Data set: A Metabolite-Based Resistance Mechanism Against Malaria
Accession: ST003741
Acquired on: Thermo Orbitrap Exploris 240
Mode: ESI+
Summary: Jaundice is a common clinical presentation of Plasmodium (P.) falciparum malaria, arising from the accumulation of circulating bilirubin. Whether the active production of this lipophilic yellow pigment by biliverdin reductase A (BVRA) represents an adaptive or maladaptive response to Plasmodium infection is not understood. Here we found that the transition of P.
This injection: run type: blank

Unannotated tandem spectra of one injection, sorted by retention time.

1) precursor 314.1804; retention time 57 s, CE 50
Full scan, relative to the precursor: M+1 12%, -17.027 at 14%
51.015,93.46; 94.721,98.05; 145.683,97.90; 172.384,100.00; 200.156,99.61

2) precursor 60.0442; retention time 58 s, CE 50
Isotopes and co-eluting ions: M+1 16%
42.034,1.93; 43.018,36.18; 60.044,100.00

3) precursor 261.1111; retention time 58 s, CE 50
97.797,94.14; 119.790,87.50; 146.575,100.00; 199.875,91.87; 256.503,90.02

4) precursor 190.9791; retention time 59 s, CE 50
47.951,87.30; 53.044,92.82; 53.123,90.58; 79.188,99.90; 94.733,90.92; 99.266,85.94; 136.721,92.43; 152.949,92.09; 177.571,100.00

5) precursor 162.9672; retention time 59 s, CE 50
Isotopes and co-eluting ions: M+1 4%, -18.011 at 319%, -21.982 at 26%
43.141,100.00; 53.724,79.10; 64.029,96.53; 132.081,96.04; 152.720,82.42

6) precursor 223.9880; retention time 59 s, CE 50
60.408,76.51; 66.063,82.03; 80.680,81.10; 155.975,100.00; 171.817,88.33; 172.602,77.10

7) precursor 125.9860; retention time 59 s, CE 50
45.539,83.72; 50.200,100.00; 81.424,85.92; 84.080,88.64; 96.499,76.84; 106.537,68.13

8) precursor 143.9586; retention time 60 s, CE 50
42.986,62.82; 60.032,60.75; 83.095,63.28; 87.092,69.37; 88.113,100.00

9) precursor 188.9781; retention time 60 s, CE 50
44.955,89.21; 66.114,93.55; 97.473,100.00; 108.077,87.74; 137.400,76.46

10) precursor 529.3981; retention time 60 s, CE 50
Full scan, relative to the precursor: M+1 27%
64.995,29.83; 86.096,44.12; 104.107,94.29; 184.073,100.00; 284.932,32.35

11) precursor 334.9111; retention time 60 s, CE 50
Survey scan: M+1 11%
51.240,92.63; 126.722,80.96; 148.190,100.00; 157.342,86.38; 163.672,82.13; 179.189,88.28

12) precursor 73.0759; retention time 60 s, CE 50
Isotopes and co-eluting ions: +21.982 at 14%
56.049,52.59; 73.076,100.00
